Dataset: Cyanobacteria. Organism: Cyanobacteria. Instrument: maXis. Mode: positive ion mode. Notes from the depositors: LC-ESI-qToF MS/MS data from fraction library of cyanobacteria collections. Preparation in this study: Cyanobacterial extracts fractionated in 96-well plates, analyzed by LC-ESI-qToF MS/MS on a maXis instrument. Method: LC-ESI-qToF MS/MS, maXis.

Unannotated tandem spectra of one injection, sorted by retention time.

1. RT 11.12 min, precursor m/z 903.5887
226.9499 [0.15]
460.2247 [0.41]
461.2294 [0.19]
492.2520 [0.46]
493.2527 [0.17]
505.2219 [0.23]
519.2358 [0.53]
520.2442 [1.00]
521.2490 [0.36]
522.2524 [0.13]
533.2574 [0.16]
548.2755 [0.21]
593.2740 [0.21]
606.2833 [0.58]
607.2833 [0.26]
635.2831 [0.33]
885.5551 [0.19]
886.5580 [0.17]

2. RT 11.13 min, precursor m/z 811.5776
185.0379 [0.48]
241.0700 [0.38]
301.0854 [1.00]
302.0921 [0.35]
315.1025 [0.42]
373.1101 [0.62]
385.1758 [0.50]
387.1331 [0.38]
429.1717 [0.35]
457.1967 [0.45]
497.3056 [0.84]
555.3173 [0.35]
569.3265 [0.82]
570.3335 [0.64]
583.3423 [0.38]
669.4374 [0.57]
793.5401 [0.49]
809.5253 [0.39]

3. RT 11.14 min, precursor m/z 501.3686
129.0629 [0.08]
185.8883 [0.09]
217.0838 [0.09]
226.9486 [1.00]
227.9647 [0.09]
252.8834 [0.12]
294.9378 [0.22]
318.3091 [0.09]
320.8710 [0.11]
362.9188 [0.09]
363.9333 [0.10]
366.2875 [0.09]
388.8597 [0.11]
456.8272 [0.08]
464.2851 [0.09]
498.4470 [0.08]
499.1795 [0.09]
499.3639 [0.14]

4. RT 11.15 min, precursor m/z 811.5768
185.0390 [0.45]
201.0324 [0.38]
301.0879 [0.83]
302.0852 [0.33]
373.1086 [0.79]
385.1805 [1.00]
386.1834 [0.29]
457.1978 [0.32]
461.3568 [0.63]
462.3588 [0.25]
497.3053 [0.75]
498.3091 [0.32]
537.2968 [0.28]
569.3281 [0.95]
639.4113 [0.36]
669.4165 [0.43]
793.5391 [0.36]
809.5229 [0.31]

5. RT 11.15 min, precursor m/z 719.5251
129.0514 [0.43]
133.0960 [0.51]
226.9497 [0.72]
307.1583 [0.50]
363.9251 [0.45]
394.8952 [0.44]
438.4944 [0.80]
445.2781 [0.52]
447.9027 [1.00]
461.8087 [0.44]
469.3112 [0.46]
571.3414 [0.43]
595.4785 [0.44]
697.7880 [0.44]
707.7763 [0.49]
716.7405 [0.44]
717.2438 [0.49]
717.4662 [0.60]

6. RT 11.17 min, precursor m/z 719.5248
158.9627 [1.00]
226.9468 [0.55]
237.0354 [0.44]
243.9433 [0.48]
268.3011 [0.43]
308.8866 [0.41]
320.8641 [0.64]
362.9356 [0.52]
418.2186 [0.41]
430.9221 [0.42]
444.8215 [0.44]
457.8405 [0.41]
472.3441 [0.42]
480.5572 [0.56]
515.8997 [0.72]
717.4736 [0.45]
717.5272 [0.84]
717.9386 [0.49]

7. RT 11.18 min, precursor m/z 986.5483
137.0589 [0.23]
207.9590 [0.22]
226.9507 [0.50]
243.9371 [0.22]
261.1381 [0.23]
280.1453 [0.32]
339.0370 [0.23]
351.1344 [0.22]
356.1612 [0.23]
430.9153 [0.32]
441.2998 [1.00]
441.3483 [0.28]
441.3859 [0.23]
442.2969 [0.33]
444.8635 [0.22]
522.3942 [0.23]
569.3754 [0.52]
984.6840 [0.23]

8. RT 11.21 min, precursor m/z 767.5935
158.9603 [0.18]
226.9491 [1.00]
228.9454 [0.11]
237.1091 [0.11]
294.9446 [0.12]
362.9300 [0.13]
430.9094 [0.42]
439.2765 [0.10]
496.9984 [0.12]
498.8964 [0.16]
511.3299 [0.25]
525.2090 [0.13]
557.7604 [0.11]
566.8826 [0.42]
633.5806 [0.11]
634.8671 [0.30]
702.8599 [0.13]
765.5190 [0.13]

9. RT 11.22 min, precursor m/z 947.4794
226.9512 [1.00]
267.0894 [0.50]
366.1766 [0.52]
495.5703 [0.62]
609.3304 [0.51]
812.5583 [0.58]

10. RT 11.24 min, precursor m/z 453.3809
132.0927 [0.78]
155.0652 [0.81]
220.2127 [1.00]
228.2324 [0.63]
292.9489 [0.87]
298.3114 [0.75]
320.8680 [0.67]
337.8547 [0.59]
371.1582 [0.67]
409.3470 [0.56]
430.8994 [0.57]
435.1820 [0.57]
450.7353 [0.75]
451.2718 [0.54]
451.4117 [0.84]

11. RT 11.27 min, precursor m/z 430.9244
90.9736 [0.07]
137.0940 [0.07]
141.1601 [0.07]
158.9601 [0.27]
218.1971 [0.06]
226.9516 [1.00]
227.0075 [0.08]
231.1072 [0.06]
320.8734 [0.06]
362.9328 [0.06]
363.2167 [0.07]
384.8751 [0.06]
399.2593 [0.08]
428.2262 [0.06]
428.4019 [0.07]
428.7247 [0.08]
429.3209 [0.14]
429.3627 [0.07]

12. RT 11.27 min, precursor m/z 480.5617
107.9622 [0.36]
161.1313 [0.41]
172.1680 [0.34]
199.1735 [0.44]
228.2364 [0.43]
242.2802 [0.46]
256.2685 [0.47]
257.2610 [0.37]
258.0981 [0.49]
280.3098 [0.42]
287.3110 [0.42]
333.1627 [0.39]
365.2984 [0.34]
441.2485 [0.34]
441.2975 [1.00]
442.2938 [0.43]
478.2809 [0.42]
478.4245 [0.39]

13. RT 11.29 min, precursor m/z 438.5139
158.9630 [0.63]
177.1046 [0.71]
186.9645 [0.66]
187.2204 [0.72]
214.2474 [0.51]
242.2786 [0.85]
243.2815 [0.63]
268.3010 [0.88]
284.2922 [0.57]
310.7588 [0.65]
315.1530 [0.84]
344.2313 [0.51]
361.0382 [0.60]
371.1649 [0.75]
415.7837 [0.60]
416.1856 [0.76]
436.1688 [0.56]
436.3301 [1.00]

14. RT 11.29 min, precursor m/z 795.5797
107.9227 [0.43]
136.1074 [0.45]
158.9580 [0.36]
203.0454 [0.40]
226.9501 [1.00]
229.1171 [0.40]
301.1399 [0.41]
358.3053 [0.37]
420.9131 [0.37]
471.2847 [0.39]
477.2664 [0.40]
497.3074 [0.65]
539.3130 [0.57]
539.6943 [0.37]
592.8182 [0.40]
724.5825 [0.38]
782.5206 [0.37]
793.5342 [0.87]

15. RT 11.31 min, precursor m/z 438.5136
214.2526 [0.56]
226.9481 [0.39]
231.0248 [0.50]
242.2844 [0.42]
263.1194 [0.43]
310.8847 [0.49]
311.3411 [0.38]
320.8707 [1.00]
326.8703 [0.53]
342.2139 [0.42]
362.9274 [0.50]
363.1701 [0.47]
371.1617 [0.59]
396.3127 [0.38]
399.1985 [0.54]
435.3297 [0.38]
436.3804 [0.47]
436.4491 [0.50]

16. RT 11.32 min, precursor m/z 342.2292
95.0835 [0.08]
100.0729 [0.09]
102.0871 [0.07]
104.9412 [0.09]
130.1300 [0.08]
201.2061 [0.06]
214.2308 [0.08]
242.2454 [0.06]
301.0635 [0.07]
322.3412 [0.08]
340.1735 [0.07]
340.3564 [1.00]

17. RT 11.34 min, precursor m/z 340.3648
102.0861 [0.93]
111.1180 [1.00]
131.1266 [0.89]
135.0483 [0.73]
156.1773 [0.87]
158.1560 [0.95]
188.0739 [0.67]
231.1099 [0.85]
256.2624 [0.73]
271.2826 [0.75]
284.2870 [0.75]
320.2155 [0.91]
321.3098 [0.80]

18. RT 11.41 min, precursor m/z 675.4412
158.9653 [0.75]
226.9635 [0.60]
233.1687 [0.62]
300.1595 [0.54]
465.0869 [0.53]
501.7125 [0.55]
540.8885 [0.62]
544.4528 [0.53]
560.1174 [0.67]
604.5422 [0.58]
605.4724 [1.00]
615.4355 [0.54]
618.4611 [0.60]
620.3831 [0.55]
671.5193 [0.80]
672.4738 [0.66]
672.9554 [0.57]
673.4923 [0.76]

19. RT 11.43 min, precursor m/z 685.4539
156.1351 [0.67]
184.8858 [0.56]
194.1159 [0.67]
221.1794 [0.64]
226.9524 [0.93]
231.0979 [0.79]
255.2058 [0.65]
302.7065 [0.76]
362.9210 [1.00]
428.2546 [0.75]
430.9257 [0.58]
444.8047 [0.64]
523.6062 [0.60]
549.4018 [0.59]
566.9790 [0.65]
574.0053 [0.62]
620.4883 [0.58]
662.7619 [0.75]

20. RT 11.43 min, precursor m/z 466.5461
109.1005 [0.54]
158.9611 [0.97]
159.9685 [0.42]
175.0684 [0.40]
224.1971 [0.44]
226.9502 [1.00]
242.2862 [0.40]
261.9106 [0.52]
284.8061 [0.40]
298.3180 [0.51]
327.3389 [0.46]
329.1744 [0.49]
352.7999 [0.51]
422.3439 [0.42]
452.2023 [0.76]
464.5203 [0.32]

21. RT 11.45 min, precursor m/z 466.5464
156.0134 [0.78]
158.9633 [0.72]
214.2461 [0.70]
230.9106 [0.76]
244.9457 [0.70]
252.8775 [0.70]
329.1676 [0.63]
331.9758 [0.61]
396.6547 [0.79]
399.2992 [0.64]
428.4569 [0.72]
429.3061 [0.66]
430.9159 [0.78]
438.4267 [0.88]
446.3724 [0.79]
463.3044 [0.63]
464.3975 [0.70]
464.5245 [1.00]

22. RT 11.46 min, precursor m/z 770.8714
113.0568 [0.09]
158.9631 [0.16]
216.9113 [0.09]
226.9487 [1.00]
362.9272 [0.14]
430.9152 [0.46]
492.3159 [0.10]
498.8978 [0.58]
566.8953 [0.20]
591.4999 [0.12]
592.5022 [0.09]
609.5018 [0.10]
702.8549 [0.09]
704.9013 [0.10]
751.6308 [0.09]
767.4530 [0.09]
767.5344 [0.13]
767.5807 [0.18]

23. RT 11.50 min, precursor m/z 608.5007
147.0779 [0.41]
171.1087 [0.44]
200.9481 [0.43]
239.9336 [0.53]
251.1861 [0.60]
253.1552 [0.53]
256.9633 [0.43]
336.9358 [0.53]
405.9155 [0.43]
407.2676 [0.42]
431.9148 [0.48]
505.4103 [0.44]
537.3884 [0.42]
569.3820 [1.00]
570.3787 [0.66]
605.3989 [0.45]
606.3793 [0.64]
606.6361 [0.65]

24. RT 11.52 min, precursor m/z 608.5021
163.9165 [0.28]
200.9460 [0.30]
226.9459 [0.29]
329.2019 [0.29]
336.9189 [0.48]
406.0468 [0.36]
406.9738 [0.32]
419.2513 [0.29]
421.0260 [0.35]
431.3557 [0.29]
490.2706 [0.30]
524.1951 [0.29]
569.3786 [1.00]
570.3867 [0.41]
577.8001 [0.40]
605.4055 [0.57]
605.4729 [0.45]
606.4113 [0.76]

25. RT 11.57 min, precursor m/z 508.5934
159.1506 [0.28]
227.0060 [0.36]
256.3241 [1.00]
314.9171 [0.35]
343.9068 [0.45]
352.8871 [0.65]
439.2520 [0.35]
441.4103 [0.49]
442.4493 [0.36]
451.8994 [0.31]
469.4493 [0.69]
470.4534 [0.42]
485.2324 [0.32]
487.9373 [0.34]
505.5484 [0.31]
506.4679 [0.28]
506.5384 [0.28]
506.6986 [0.37]

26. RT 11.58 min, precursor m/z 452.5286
71.9199 [0.09]
141.1806 [0.08]
200.2494 [0.06]
275.2428 [0.08]
318.0011 [0.07]
337.3275 [0.05]
372.2619 [0.07]
381.9684 [0.06]
384.2906 [0.06]
390.0837 [0.06]
414.4064 [0.06]
419.3242 [0.07]
436.5235 [0.08]
447.2397 [0.06]
449.4019 [0.06]
449.4705 [1.00]
450.4757 [0.94]
450.8210 [0.07]

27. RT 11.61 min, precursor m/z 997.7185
148.9703 [0.07]
158.9999 [0.07]
227.0038 [0.20]
235.1832 [0.08]
303.1878 [0.09]
375.2724 [0.07]
426.5014 [0.07]
449.4695 [1.00]
450.4723 [0.26]
451.4702 [0.11]
491.5112 [0.08]
494.6856 [0.19]
522.7366 [0.16]
569.5199 [0.12]
584.5652 [0.09]
659.4572 [0.08]
687.6351 [0.07]
993.9976 [0.08]

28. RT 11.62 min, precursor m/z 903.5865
226.9505 [1.00]
362.9333 [0.29]
430.9091 [0.24]
449.3616 [0.26]
460.2212 [0.23]
461.2230 [0.19]
492.2527 [0.30]
520.2473 [0.51]
521.2453 [0.22]
533.2512 [0.27]
537.2434 [0.18]
538.2583 [0.22]
565.2475 [0.28]
606.2756 [0.47]
625.2662 [0.24]
626.2576 [0.17]
634.8776 [0.22]
702.8710 [0.20]

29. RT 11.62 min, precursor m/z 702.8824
158.9624 [0.57]
165.1507 [0.12]
210.0919 [0.11]
226.9498 [0.79]
274.0606 [0.11]
294.9367 [0.11]
318.8608 [0.13]
362.9259 [0.41]
430.9108 [1.00]
440.9439 [0.12]
493.3328 [0.14]
498.8991 [0.38]
569.3777 [0.17]
574.4789 [0.12]
669.9720 [0.13]
699.4866 [0.34]
700.4606 [0.13]
700.6019 [0.15]

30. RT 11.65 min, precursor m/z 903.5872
158.9618 [0.28]
226.9480 [1.00]
362.9229 [0.25]
430.9179 [0.35]
460.2192 [0.32]
492.2571 [0.45]
519.2390 [0.34]
520.2447 [0.36]
521.2580 [0.29]
537.2443 [0.25]
538.2587 [0.46]
548.2694 [0.30]
565.2458 [0.34]
593.2744 [0.35]
606.2802 [0.26]
625.2612 [0.43]
634.8815 [0.33]
702.8594 [0.27]

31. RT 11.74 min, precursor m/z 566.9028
158.9998 [0.51]
159.0511 [0.10]
227.0027 [0.91]
295.0049 [0.14]
296.0074 [0.10]
309.6829 [0.10]
363.0101 [1.00]
364.0202 [0.11]
385.4468 [0.09]
431.0179 [0.49]
432.0199 [0.17]
489.0018 [0.10]
499.5032 [0.09]
510.7099 [0.10]
512.5019 [0.09]
523.6961 [0.12]
547.7141 [0.12]
564.5533 [0.09]

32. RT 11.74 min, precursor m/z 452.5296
191.2193 [0.17]
216.9743 [0.19]
381.4008 [0.17]
409.0829 [0.21]
409.4413 [0.22]
413.3484 [0.20]
449.4698 [1.00]
449.5296 [0.18]
449.8282 [0.17]
450.4674 [0.90]
450.9647 [0.17]

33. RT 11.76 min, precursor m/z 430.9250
158.1337 [0.04]
158.9984 [0.17]
184.9309 [0.03]
227.0040 [1.00]
228.0078 [0.07]
252.9375 [0.04]
295.0100 [0.03]
311.3562 [0.04]
318.9431 [0.04]
362.1920 [0.03]
363.0143 [0.07]
387.3447 [0.04]
390.4717 [0.05]
428.4720 [0.04]
428.8306 [0.03]
429.4084 [0.03]

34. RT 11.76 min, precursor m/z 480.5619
174.9811 [0.38]
228.1575 [0.51]
229.1990 [0.59]
243.3055 [0.40]
344.9492 [0.67]
428.5215 [0.62]
438.4474 [0.39]
441.3973 [1.00]
442.3939 [0.57]
443.4299 [0.38]
477.4935 [0.44]
478.4553 [0.41]

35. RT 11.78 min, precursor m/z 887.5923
158.9959 [0.32]
227.0040 [0.52]
381.2532 [0.30]
473.3340 [0.40]
494.6806 [0.37]
519.4336 [0.31]
522.7211 [1.00]
523.7232 [0.37]
547.4048 [0.36]
575.4042 [0.68]
593.4167 [0.35]
812.7542 [0.33]
827.7481 [0.93]
828.7431 [0.58]
883.9127 [0.39]
884.7325 [0.39]
884.8569 [0.40]
885.9268 [0.32]

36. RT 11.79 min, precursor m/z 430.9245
146.1515 [0.08]
159.0005 [0.28]
165.1286 [0.07]
184.9325 [0.06]
227.0041 [1.00]
228.0071 [0.10]
311.3772 [0.07]
335.9799 [0.09]
363.0112 [0.18]
391.4573 [0.07]
396.3324 [0.07]
413.2849 [0.07]
427.7676 [0.08]
428.3235 [0.08]
428.8304 [0.06]
429.2551 [0.09]
429.3582 [0.12]
429.4192 [0.07]

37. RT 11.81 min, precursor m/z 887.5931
227.0037 [0.29]
452.8739 [0.23]
515.3605 [0.21]
516.3665 [0.34]
517.3853 [0.20]
522.7222 [1.00]
523.7203 [0.43]
533.3772 [0.23]
568.0159 [0.21]
575.4020 [0.40]
576.4054 [0.31]
593.4196 [0.41]
827.7430 [0.69]
828.7448 [0.36]
855.7372 [0.32]
870.7792 [0.20]
884.9041 [0.25]
885.7634 [0.39]

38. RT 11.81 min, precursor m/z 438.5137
158.9962 [0.84]
186.8543 [0.70]
227.0064 [0.77]
254.9426 [0.80]
301.2434 [0.64]
307.7353 [1.00]
312.3620 [0.68]
356.0663 [0.77]
371.2650 [0.77]
372.2667 [0.77]
374.2512 [0.82]

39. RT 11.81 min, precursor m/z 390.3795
195.1622 [0.78]
227.0136 [0.78]
252.9379 [1.00]
254.1613 [0.80]
276.2555 [0.78]
359.2662 [0.87]
388.3312 [0.73]

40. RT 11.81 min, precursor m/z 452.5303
187.0807 [1.00]
208.9977 [0.33]
261.0816 [0.28]
303.3060 [0.25]
326.9889 [0.41]
363.0085 [0.23]
385.4045 [0.28]
413.3676 [0.26]
449.3057 [0.38]
449.4705 [0.41]
450.4034 [0.26]
450.4656 [0.43]
450.5175 [0.28]

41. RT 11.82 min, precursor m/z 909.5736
158.9998 [0.16]
227.0056 [1.00]
363.0088 [0.21]
415.3318 [0.15]
494.6805 [0.18]
499.0143 [0.17]
516.3722 [0.17]
539.3831 [0.14]
540.3798 [0.13]
576.4117 [0.15]
607.4178 [0.13]
635.0259 [0.22]
703.0361 [0.20]
771.0377 [0.16]
838.2655 [0.13]
905.7864 [0.24]
906.7945 [0.32]
907.8363 [0.15]

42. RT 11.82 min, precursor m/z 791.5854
216.9683 [0.65]
233.1155 [0.55]
241.1835 [0.58]
249.1688 [0.60]
324.2697 [0.56]
403.3665 [0.56]
431.0104 [0.56]
448.0088 [0.79]
477.3550 [0.74]
494.6783 [0.65]
508.6638 [0.78]
524.9559 [0.55]
557.9086 [0.60]
688.5126 [0.59]
723.7021 [0.75]
747.6513 [0.59]
789.0411 [0.56]
789.7960 [1.00]

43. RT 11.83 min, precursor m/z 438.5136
157.0815 [0.38]
242.2872 [0.47]
255.8738 [0.46]
291.1762 [0.40]
305.0799 [0.42]
311.3310 [0.56]
362.9468 [0.47]
370.2637 [0.45]
371.1628 [1.00]
372.1504 [0.38]
372.8573 [0.43]
381.2011 [0.53]
436.3821 [0.40]

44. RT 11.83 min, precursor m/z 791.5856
226.9463 [1.00]
279.0944 [0.53]
294.9378 [0.57]
301.2194 [0.51]
354.8963 [0.51]
374.2961 [0.55]
417.2461 [0.60]
508.5417 [0.82]
510.7995 [0.52]
541.3922 [0.52]
547.2576 [0.60]
573.8715 [0.66]
583.8738 [0.78]
586.9717 [0.55]
595.2077 [0.76]
645.0651 [0.55]
789.5327 [0.64]
789.5698 [0.57]

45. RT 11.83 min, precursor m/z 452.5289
116.0474 [0.51]
187.0319 [0.44]
191.9891 [0.33]
214.2515 [0.45]
217.2569 [0.33]
242.2767 [0.36]
317.1739 [0.32]
355.1888 [0.32]
362.9165 [0.31]
383.1505 [0.35]
413.2470 [0.38]
449.3589 [1.00]
450.2530 [0.39]
450.2825 [0.44]
450.3695 [0.53]

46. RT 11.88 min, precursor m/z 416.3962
181.9506 [1.00]
319.1486 [0.77]
357.3461 [0.96]
400.3939 [0.68]
414.2791 [0.51]

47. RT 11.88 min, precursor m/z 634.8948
90.9869 [0.12]
158.9622 [0.39]
226.9506 [0.82]
227.9563 [0.10]
294.9497 [0.12]
295.9615 [0.11]
334.2792 [0.09]
339.1953 [0.09]
362.9259 [1.00]
430.9142 [0.56]
431.9162 [0.09]
432.9059 [0.09]
498.8941 [0.15]
551.3546 [0.09]
566.8979 [0.20]
569.3676 [0.12]
631.4475 [0.09]
633.1089 [0.10]

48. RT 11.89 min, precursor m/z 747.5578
158.9684 [0.43]
201.1561 [0.39]
221.9738 [0.38]
226.9517 [0.54]
284.9208 [0.33]
307.2259 [0.34]
446.8733 [0.35]
494.5727 [0.38]
495.2928 [0.36]
495.5662 [0.92]
579.4411 [0.42]
641.8000 [0.35]
681.4835 [0.43]
709.3800 [1.00]
710.3850 [0.49]
743.5986 [0.33]
744.8282 [0.46]
745.5682 [0.83]

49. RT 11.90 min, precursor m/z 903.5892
226.9492 [0.13]
362.9231 [0.06]
459.2175 [0.10]
473.2330 [0.11]
474.2379 [0.07]
515.2435 [0.27]
516.2468 [0.13]
520.2434 [0.09]
547.2686 [0.09]
575.2635 [0.84]
576.2663 [0.41]
577.2702 [0.06]
593.2737 [0.11]
660.2971 [0.09]
661.3013 [1.00]
662.3030 [0.57]
663.3063 [0.13]
871.5403 [0.09]

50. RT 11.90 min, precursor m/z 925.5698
226.9486 [0.28]
362.9285 [0.17]
416.3823 [0.56]
417.3857 [0.20]
515.2402 [0.22]
538.4186 [0.17]
539.2424 [0.20]
543.2278 [0.22]
543.3067 [0.18]
576.2543 [0.22]
597.2432 [0.51]
682.2610 [0.32]
683.2805 [1.00]
684.2825 [0.56]
685.2869 [0.28]
907.5352 [0.32]
908.5244 [0.23]
921.9916 [0.19]

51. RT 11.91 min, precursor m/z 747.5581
158.9626 [0.40]
226.9476 [0.61]
252.8833 [0.25]
362.9241 [0.27]
409.2952 [0.21]
437.1888 [0.24]
446.8719 [0.23]
447.9666 [0.32]
473.2828 [0.22]
488.8629 [0.23]
504.4673 [0.24]
617.9468 [0.22]
658.8062 [0.22]
709.3763 [1.00]
711.3679 [0.57]
745.4357 [0.28]
745.5202 [0.28]
745.5900 [0.23]

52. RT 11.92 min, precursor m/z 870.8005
130.1551 [0.09]
226.9485 [1.00]
294.9377 [0.16]
301.2227 [0.09]
367.2441 [0.09]
407.2843 [0.09]
420.9089 [0.09]
429.1195 [0.09]
430.9135 [0.17]
435.1188 [0.10]
452.5108 [0.10]
474.4136 [0.09]
494.5825 [0.10]
498.9007 [0.20]
556.8722 [0.09]
566.8879 [0.11]
702.8656 [0.16]
867.5667 [0.15]

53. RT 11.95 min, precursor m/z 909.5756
158.9620 [0.11]
226.9517 [0.22]
430.9123 [0.11]
494.5695 [0.21]
575.2622 [0.14]
576.2684 [0.36]
577.2718 [0.19]
634.8810 [0.18]
662.3002 [0.20]
663.3100 [0.27]
664.3106 [0.14]
702.8568 [0.22]
770.8531 [0.15]
873.5322 [0.09]
904.5577 [0.10]
905.5712 [1.00]
906.5786 [0.52]
907.5771 [0.13]

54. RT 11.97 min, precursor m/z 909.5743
227.0022 [0.41]
363.0099 [0.24]
431.0135 [0.16]
494.6817 [0.16]
517.3733 [0.14]
567.0309 [0.13]
575.3998 [0.11]
576.4030 [0.22]
577.4070 [0.20]
635.0279 [0.16]
662.4643 [0.21]
663.4671 [0.31]
664.4658 [0.14]
703.0324 [0.22]
904.7732 [0.14]
905.7864 [1.00]
906.7876 [0.41]
907.0418 [0.10]

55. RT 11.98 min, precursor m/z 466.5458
137.1615 [0.74]
159.0039 [0.69]
184.9244 [0.64]
208.0057 [0.64]
227.0034 [1.00]
228.2837 [0.74]
259.9728 [0.59]
315.2248 [0.79]
329.3287 [0.82]
399.2784 [0.62]
463.3970 [0.64]
463.5127 [0.84]

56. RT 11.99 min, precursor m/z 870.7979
158.9993 [0.24]
227.0045 [1.00]
241.1554 [0.11]
318.2893 [0.15]
363.0091 [0.16]
431.0107 [0.28]
432.0199 [0.16]
464.2802 [0.11]
494.6816 [0.11]
499.0214 [0.14]
507.2476 [0.12]
567.0255 [0.20]
568.0446 [0.11]
597.5472 [0.12]
635.0259 [0.17]
703.0386 [0.23]
813.8240 [0.11]
867.7735 [0.16]

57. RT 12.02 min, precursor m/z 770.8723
158.9624 [0.37]
178.1015 [0.09]
226.9487 [1.00]
227.9525 [0.17]
228.9539 [0.09]
294.9367 [0.15]
362.9245 [0.50]
362.9686 [0.10]
390.2651 [0.11]
416.4160 [0.10]
430.9102 [0.91]
498.8987 [0.78]
566.8877 [0.58]
573.0597 [0.11]
634.8702 [0.25]
702.5908 [0.09]
702.8635 [0.10]
768.5282 [0.10]

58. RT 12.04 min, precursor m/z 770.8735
158.9656 [0.15]
226.9498 [1.00]
294.9427 [0.12]
362.9266 [0.52]
403.9459 [0.10]
411.2432 [0.12]
430.9124 [0.68]
459.2773 [0.11]
498.9044 [0.52]
499.8946 [0.17]
548.3814 [0.10]
566.8870 [0.42]
569.9026 [0.11]
634.8674 [0.21]
644.4948 [0.12]
702.8706 [0.30]
766.5076 [0.11]
768.7189 [0.11]

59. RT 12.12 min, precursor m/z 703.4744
119.0850 [0.08]
158.9596 [0.28]
226.9499 [0.92]
263.1193 [0.07]
331.2135 [0.07]
362.9240 [0.28]
371.1599 [0.07]
401.9351 [0.07]
430.9119 [1.00]
431.9190 [0.12]
494.5615 [0.07]
498.8994 [0.16]
566.8846 [0.19]
571.4462 [0.08]
636.6947 [0.09]
699.5875 [0.10]
700.5829 [0.09]
701.5462 [0.11]

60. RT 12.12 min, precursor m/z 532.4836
122.0911 [0.22]
158.9606 [0.39]
213.1077 [0.23]
226.9496 [1.00]
276.9368 [0.25]
284.2911 [0.22]
284.9533 [0.20]
298.9949 [0.22]
389.3339 [0.31]
395.2909 [0.24]
421.3618 [0.19]
430.9153 [0.24]
484.9930 [0.23]
530.1965 [0.20]
530.3157 [0.23]
530.3744 [0.23]
530.4517 [0.50]
530.5252 [0.92]
